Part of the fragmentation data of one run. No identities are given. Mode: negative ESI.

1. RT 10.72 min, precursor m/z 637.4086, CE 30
m/z | Int. [%]
199.1343 | 100
255.2351 | 37

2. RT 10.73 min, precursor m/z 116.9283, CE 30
m/z | Int. [%]
113.8606 | 100

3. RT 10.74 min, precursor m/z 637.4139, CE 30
m/z | Int. [%]
199.1337 | 100
255.2335 | 47
637.4088 | 13
198.7012 | 10

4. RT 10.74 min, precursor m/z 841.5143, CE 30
m/z | Int. [%]
841.5123 | 100

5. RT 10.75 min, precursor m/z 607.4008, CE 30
m/z | Int. [%]
201.1485 | 100
255.2342 | 66

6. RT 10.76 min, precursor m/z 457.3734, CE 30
m/z | Int. [%]
385.3162 | 100
457.3684 | 21
391.6220 | 5

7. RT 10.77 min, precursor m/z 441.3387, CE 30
m/z | Int. [%]
441.3351 | 100

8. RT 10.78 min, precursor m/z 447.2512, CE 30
m/z | Int. [%]
279.2337 | 100

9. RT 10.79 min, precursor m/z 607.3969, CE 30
m/z | Int. [%]
201.1496 | 100
255.2343 | 58
607.3956 | 27

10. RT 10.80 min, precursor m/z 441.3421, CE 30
m/z | Int. [%]
441.3398 | 100
145.0290 | 31
163.0402 | 17

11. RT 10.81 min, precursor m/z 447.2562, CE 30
m/z | Int. [%]
279.2327 | 100

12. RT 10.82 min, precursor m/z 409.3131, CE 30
m/z | Int. [%]
409.3106 | 100

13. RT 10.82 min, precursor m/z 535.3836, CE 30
m/z | Int. [%]
489.3806 | 100

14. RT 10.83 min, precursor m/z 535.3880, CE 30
m/z | Int. [%]
165.8475 | 100

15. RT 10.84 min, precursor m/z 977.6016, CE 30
m/z | Int. [%]
977.6085 | 100

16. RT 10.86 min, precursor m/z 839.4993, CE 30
m/z | Int. [%]
839.5002 | 100
375.1578 | 1

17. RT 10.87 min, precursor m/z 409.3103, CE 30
m/z | Int. [%]
409.3128 | 100

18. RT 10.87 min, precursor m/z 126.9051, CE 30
m/z | Int. [%]
126.9049 | 100

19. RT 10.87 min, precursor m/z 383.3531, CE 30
m/z | Int. [%]
337.3488 | 100
383.3554 | 27

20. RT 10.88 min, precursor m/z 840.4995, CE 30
m/z | Int. [%]
840.5022 | 100

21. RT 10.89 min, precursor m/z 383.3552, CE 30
m/z | Int. [%]
337.3491 | 100
383.3526 | 53

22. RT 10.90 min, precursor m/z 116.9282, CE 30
m/z | Int. [%]
100.9245 | 100

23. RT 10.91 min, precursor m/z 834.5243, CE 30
m/z | Int. [%]
834.5204 | 100

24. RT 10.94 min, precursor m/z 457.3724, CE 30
m/z | Int. [%]
385.3130 | 100
313.2534 | 24

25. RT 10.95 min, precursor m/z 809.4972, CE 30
m/z | Int. [%]
809.5330 | 100

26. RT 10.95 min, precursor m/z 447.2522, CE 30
m/z | Int. [%]
279.2305 | 100

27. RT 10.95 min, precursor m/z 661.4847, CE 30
m/z | Int. [%]
255.2326 | 100

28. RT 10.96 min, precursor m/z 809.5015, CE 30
m/z | Int. [%]
379.2834 | 100
212.3364 | 24
232.4081 | 23

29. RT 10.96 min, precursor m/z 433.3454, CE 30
m/z | Int. [%]
433.3454 | 100
314.8485 | 19

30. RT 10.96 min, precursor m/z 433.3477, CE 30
m/z | Int. [%]
433.3472 | 100
265.1577 | 48

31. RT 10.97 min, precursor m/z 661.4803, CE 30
m/z | Int. [%]
255.2337 | 100

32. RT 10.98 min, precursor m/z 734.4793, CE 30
m/z | Int. [%]
277.2169 | 100
734.4811 | 46

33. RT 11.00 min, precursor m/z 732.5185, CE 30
m/z | Int. [%]
437.3507 | 100

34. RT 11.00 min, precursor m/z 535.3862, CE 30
m/z | Int. [%]
268.6645 | 100

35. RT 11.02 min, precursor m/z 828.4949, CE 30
m/z | Int. [%]
130.9427 | 100
100.9336 | 23
285.7819 | 19

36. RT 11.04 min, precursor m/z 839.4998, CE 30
m/z | Int. [%]
839.4990 | 100
677.5933 | 3
677.0297 | 2

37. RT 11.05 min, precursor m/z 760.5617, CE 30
m/z | Int. [%]
714.5539 | 100

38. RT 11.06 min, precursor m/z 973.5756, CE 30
m/z | Int. [%]
973.5667 | 100
397.1364 | 24
213.7326 | 9

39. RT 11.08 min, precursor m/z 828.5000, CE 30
m/z | Int. [%]
130.9436 | 100
100.9331 | 45
644.4579 | 11

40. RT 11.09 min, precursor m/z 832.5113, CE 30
m/z | Int. [%]
832.5065 | 100
571.3008 | 5

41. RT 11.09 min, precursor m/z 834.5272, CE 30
m/z | Int. [%]
834.5208 | 100
138.1055 | 7

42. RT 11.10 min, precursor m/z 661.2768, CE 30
m/z | Int. [%]
255.2322 | 100
152.9963 | 33
171.0050 | 28
661.2766 | 12

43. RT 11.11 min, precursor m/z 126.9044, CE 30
m/z | Int. [%]
119.4579 | 100

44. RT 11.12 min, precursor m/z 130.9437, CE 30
m/z | Int. [%]
100.9333 | 100

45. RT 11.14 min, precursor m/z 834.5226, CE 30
m/z | Int. [%]
834.5228 | 100
189.9857 | 9

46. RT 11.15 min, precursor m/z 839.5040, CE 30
m/z | Int. [%]
839.5013 | 100

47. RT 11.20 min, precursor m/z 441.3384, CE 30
m/z | Int. [%]
441.3410 | 100
163.0385 | 17

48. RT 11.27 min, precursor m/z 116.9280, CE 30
m/z | Int. [%]
100.9253 | 100

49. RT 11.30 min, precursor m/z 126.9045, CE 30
m/z | Int. [%]
126.9049 | 100

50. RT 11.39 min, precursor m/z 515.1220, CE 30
m/z | Int. [%]
173.0446 | 100

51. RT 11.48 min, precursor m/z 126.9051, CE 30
m/z | Int. [%]
126.9039 | 100

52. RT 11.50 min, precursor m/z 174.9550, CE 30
m/z | Int. [%]
118.9642 | 100

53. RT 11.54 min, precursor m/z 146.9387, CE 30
m/z | Int. [%]
103.6298 | 100

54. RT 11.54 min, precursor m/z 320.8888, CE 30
m/z | Int. [%]
146.9582 | 100

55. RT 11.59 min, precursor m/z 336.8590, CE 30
m/z | Int. [%]
102.9490 | 100

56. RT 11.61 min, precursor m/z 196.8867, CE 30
m/z | Int. [%]
152.8962 | 100

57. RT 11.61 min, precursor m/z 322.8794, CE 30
m/z | Int. [%]
102.9481 | 100
255.5223 | 23

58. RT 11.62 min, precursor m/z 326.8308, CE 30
m/z | Int. [%]
136.9116 | 100

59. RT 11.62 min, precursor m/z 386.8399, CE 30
m/z | Int. [%]
206.8510 | 100

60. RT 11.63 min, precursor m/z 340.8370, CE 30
m/z | Int. [%]
207.0981 | 100

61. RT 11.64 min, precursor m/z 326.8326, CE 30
m/z | Int. [%]
146.9379 | 100
136.9104 | 88
102.9459 | 62

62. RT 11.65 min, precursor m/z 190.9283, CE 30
m/z | Int. [%]
102.9474 | 100
100.9321 | 62

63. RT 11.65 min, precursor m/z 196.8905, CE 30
m/z | Int. [%]
152.8943 | 100

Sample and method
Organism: Ipomoea batatas
Instrument: Shimadzu LCMS-9030
Sample: method: reversed-phase C18, negative mode, Shimadzu LCMS-9030 qTOF; extract: 80% methanol; strain: Bellevue; material: leaves; chromatography: Reversed phase; Shim pack Velox C18 (100 x 2.1 mm, 2.7 um); number: 4
Study: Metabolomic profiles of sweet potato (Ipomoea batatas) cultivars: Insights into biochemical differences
